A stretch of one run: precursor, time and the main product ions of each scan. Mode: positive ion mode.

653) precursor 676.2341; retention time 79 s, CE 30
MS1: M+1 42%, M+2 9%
VS (> 50 %): 616.177
S (15–50 %): 557.164

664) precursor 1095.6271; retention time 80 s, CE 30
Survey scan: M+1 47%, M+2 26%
VS (> 50 %): 184.074
M (4–15 %): 919.503; 273.222; 676.501; 378.209; 147.986; 86.097; 90.003; 105.085

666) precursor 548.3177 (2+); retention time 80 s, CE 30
VS (> 50 %): 184.073
S (15–50 %): 91.551
M (4–15 %): 91.557; 222.032; 130.050; 978.768; 139.112; 132.168; 255.292; 583.032; 380.403; 179.049; 139.693; 344.223; 101.809; 98.988; 93.599

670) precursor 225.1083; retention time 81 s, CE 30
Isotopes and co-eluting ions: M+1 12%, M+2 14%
VS (> 50 %): 142.035; 119.019
S (15–50 %): 161.066; 160.046; 179.077; 137.030
M (4–15 %): 101.009; 124.025

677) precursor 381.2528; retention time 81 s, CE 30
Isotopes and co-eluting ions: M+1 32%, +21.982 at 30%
VS (> 50 %): 190.087; 190.160
S (15–50 %): 308.201; 315.154; 303.782; 302.198

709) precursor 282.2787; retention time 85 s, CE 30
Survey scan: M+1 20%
VS (> 50 %): 282.278; 91.556
S (15–50 %): 91.550
M (4–15 %): 167.810; 59.969; 59.883

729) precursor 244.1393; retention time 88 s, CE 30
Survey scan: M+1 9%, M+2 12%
VS (> 50 %): 119.019; 161.066; 142.035
S (15–50 %): 179.076; 137.030; 160.046; 101.009
M (4–15 %): 124.024; 184.082; 134.180; 161.030; 120.143; 154.074
W (≤ 4 %): 105.076; 214.756

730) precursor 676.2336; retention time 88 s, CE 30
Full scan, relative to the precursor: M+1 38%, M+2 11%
VS (> 50 %): 616.177
S (15–50 %): 557.164
M (4–15 %): 184.074
W (≤ 4 %): 350.882; 217.831

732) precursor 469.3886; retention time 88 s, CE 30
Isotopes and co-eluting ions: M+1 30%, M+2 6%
VS (> 50 %): 415.356; 85.029
S (15–50 %): 433.368; 276.329; 92.124; 98.113; 235.048; 79.963; 97.101; 122.969; 133.102

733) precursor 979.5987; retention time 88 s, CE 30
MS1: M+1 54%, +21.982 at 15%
VS (> 50 %): 313.275
S (15–50 %): 948.385; 768.776; 265.500; 91.551; 138.600; 149.352

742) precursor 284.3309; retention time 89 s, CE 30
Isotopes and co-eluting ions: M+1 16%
VS (> 50 %): 284.331
M (4–15 %): 80.084; 60.970
W (≤ 4 %): 59.084

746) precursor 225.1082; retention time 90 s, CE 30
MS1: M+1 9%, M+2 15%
VS (> 50 %): 142.035; 119.019
S (15–50 %): 160.046; 161.066; 179.076; 137.029; 101.009
M (4–15 %): 124.025; 165.052
W (≤ 4 %): 179.040; 184.082

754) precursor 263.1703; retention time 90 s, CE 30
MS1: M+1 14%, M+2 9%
VS (> 50 %): 161.066; 119.019; 179.076
S (15–50 %): 137.030; 101.009; 161.042
M (4–15 %): 87.092; 222.095; 180.876; 72.026; 95.927

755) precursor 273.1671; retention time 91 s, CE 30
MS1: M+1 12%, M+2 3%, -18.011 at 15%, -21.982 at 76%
VS (> 50 %): 273.167
M (4–15 %): 268.188; 161.964; 209.822; 78.928

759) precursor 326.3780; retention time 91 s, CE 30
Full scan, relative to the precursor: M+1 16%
VS (> 50 %): 326.378
S (15–50 %): 91.551
M (4–15 %): 112.911; 75.637; 166.420

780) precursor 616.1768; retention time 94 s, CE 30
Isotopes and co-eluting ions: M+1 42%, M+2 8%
VS (> 50 %): 616.178; 557.162
M (4–15 %): 169.003; 99.925; 316.372; 77.968; 57.055

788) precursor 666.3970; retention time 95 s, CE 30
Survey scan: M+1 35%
VS (> 50 %): 95.086; 91.554; 149.258; 108.018; 63.213; 56.084; 93.353; 69.212; 59.394; 62.370; 64.386

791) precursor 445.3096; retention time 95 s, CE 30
VS (> 50 %): 59.061; 324.272
S (15–50 %): 429.512; 217.098; 98.059

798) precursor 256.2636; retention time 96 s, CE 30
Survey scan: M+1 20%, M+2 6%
VS (> 50 %): 256.263
S (15–50 %): 107.087; 194.010; 171.950

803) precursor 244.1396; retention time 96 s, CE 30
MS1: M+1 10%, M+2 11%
VS (> 50 %): 119.019; 161.066; 142.035; 179.077
S (15–50 %): 137.030; 101.009; 160.046
M (4–15 %): 179.040; 124.025; 184.082
W (≤ 4 %): 143.056; 184.046; 179.949; 55.021

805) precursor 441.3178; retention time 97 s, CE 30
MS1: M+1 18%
VS (> 50 %): 62.061; 88.113; 173.021
S (15–50 %): 85.029; 301.205; 236.207; 75.045; 58.923

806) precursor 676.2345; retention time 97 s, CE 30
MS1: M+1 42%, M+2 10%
VS (> 50 %): 616.178
S (15–50 %): 557.164
M (4–15 %): 184.073
W (≤ 4 %): 357.113; 195.814; 139.871

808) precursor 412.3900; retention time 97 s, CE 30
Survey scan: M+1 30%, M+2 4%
VS (> 50 %): 59.061
S (15–50 %): 91.556; 91.550
M (4–15 %): 297.676; 87.360; 76.402; 77.898; 96.834; 69.381

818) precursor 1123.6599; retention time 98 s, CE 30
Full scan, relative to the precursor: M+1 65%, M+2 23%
VS (> 50 %): 184.073
M (4–15 %): 86.097; 125.000; 808.007; 603.463; 265.258; 297.786
W (≤ 4 %): 403.749; 104.108; 255.761

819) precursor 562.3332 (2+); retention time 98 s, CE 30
VS (> 50 %): 184.074
S (15–50 %): 91.555
M (4–15 %): 91.550; 179.048; 209.854; 489.722; 412.318; 158.037; 152.906; 166.584; 196.058; 134.985

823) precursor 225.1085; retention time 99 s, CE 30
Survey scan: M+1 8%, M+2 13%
VS (> 50 %): 142.035; 119.019
S (15–50 %): 161.066; 160.046; 179.077; 137.030
M (4–15 %): 101.009; 124.025

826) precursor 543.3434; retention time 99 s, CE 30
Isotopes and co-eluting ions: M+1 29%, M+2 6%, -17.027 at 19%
VS (> 50 %): 59.061
M (4–15 %): 320.357; 429.273; 100.995; 91.066; 194.177; 322.952; 166.917; 73.060

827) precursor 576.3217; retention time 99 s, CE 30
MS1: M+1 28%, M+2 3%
VS (> 50 %): 88.113
M (4–15 %): 143.893; 67.007; 310.130

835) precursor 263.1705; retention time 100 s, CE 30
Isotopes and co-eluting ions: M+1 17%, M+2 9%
VS (> 50 %): 161.066; 119.019; 179.076
S (15–50 %): 137.030
M (4–15 %): 101.009; 179.041; 61.934; 254.131; 69.995

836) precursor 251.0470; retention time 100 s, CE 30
VS (> 50 %): 59.050
S (15–50 %): 251.048; 108.112
M (4–15 %): 50.939

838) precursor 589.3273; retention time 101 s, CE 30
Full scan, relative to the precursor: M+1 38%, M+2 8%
VS (> 50 %): 59.061
W (≤ 4 %): 471.118; 586.537

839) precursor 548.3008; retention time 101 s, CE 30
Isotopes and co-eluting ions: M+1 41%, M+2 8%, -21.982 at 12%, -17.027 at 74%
VS (> 50 %): 119.086
M (4–15 %): 91.550; 91.557; 133.065; 88.862; 121.466; 90.570

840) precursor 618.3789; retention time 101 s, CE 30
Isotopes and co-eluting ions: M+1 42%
VS (> 50 %): 88.113
M (4–15 %): 471.033; 483.028; 257.772; 220.022; 88.897; 109.045; 64.049

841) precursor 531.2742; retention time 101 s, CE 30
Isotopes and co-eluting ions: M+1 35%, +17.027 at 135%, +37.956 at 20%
VS (> 50 %): 119.086
M (4–15 %): 133.065
W (≤ 4 %): 316.799; 315.854; 125.083; 243.122; 272.914; 233.193; 58.054

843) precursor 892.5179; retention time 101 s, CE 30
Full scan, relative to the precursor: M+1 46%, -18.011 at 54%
VS (> 50 %): 598.068; 841.449; 341.309; 63.034; 147.970

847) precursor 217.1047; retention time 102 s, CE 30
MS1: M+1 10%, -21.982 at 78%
VS (> 50 %): 217.105
M (4–15 %): 91.551; 114.092; 193.358; 159.133; 140.727; 77.751; 108.348; 141.362

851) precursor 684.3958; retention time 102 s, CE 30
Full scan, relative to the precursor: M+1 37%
VS (> 50 %): 569.400
S (15–50 %): 407.827
M (4–15 %): 378.433; 64.935; 63.995

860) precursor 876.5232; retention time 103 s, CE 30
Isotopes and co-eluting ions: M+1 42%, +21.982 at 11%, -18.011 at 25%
VS (> 50 %): 341.306; 152.079; 349.729; 493.281
S (15–50 %): 168.126; 79.942

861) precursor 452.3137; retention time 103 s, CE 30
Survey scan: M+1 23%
VS (> 50 %): 280.300
S (15–50 %): 298.311; 133.086; 89.061; 452.312; 239.151
M (4–15 %): 316.880; 140.020; 86.961; 54.039

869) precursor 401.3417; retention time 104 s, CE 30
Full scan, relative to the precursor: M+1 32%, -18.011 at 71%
VS (> 50 %): 401.341
S (15–50 %): 290.823; 92.131; 312.385; 100.008

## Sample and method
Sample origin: Homo sapiens
Instrument: Thermo Q Exactive Orbitrap
Extract: methanol
Method: reversed-phase C18, positive mode
Material: whole blood
Clinical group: healthy control
Run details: chromatography: Reversed phase; Phenomenex Kinetex C18 (30 x 2.1mm,1.7um); sample source: Whole blood
Data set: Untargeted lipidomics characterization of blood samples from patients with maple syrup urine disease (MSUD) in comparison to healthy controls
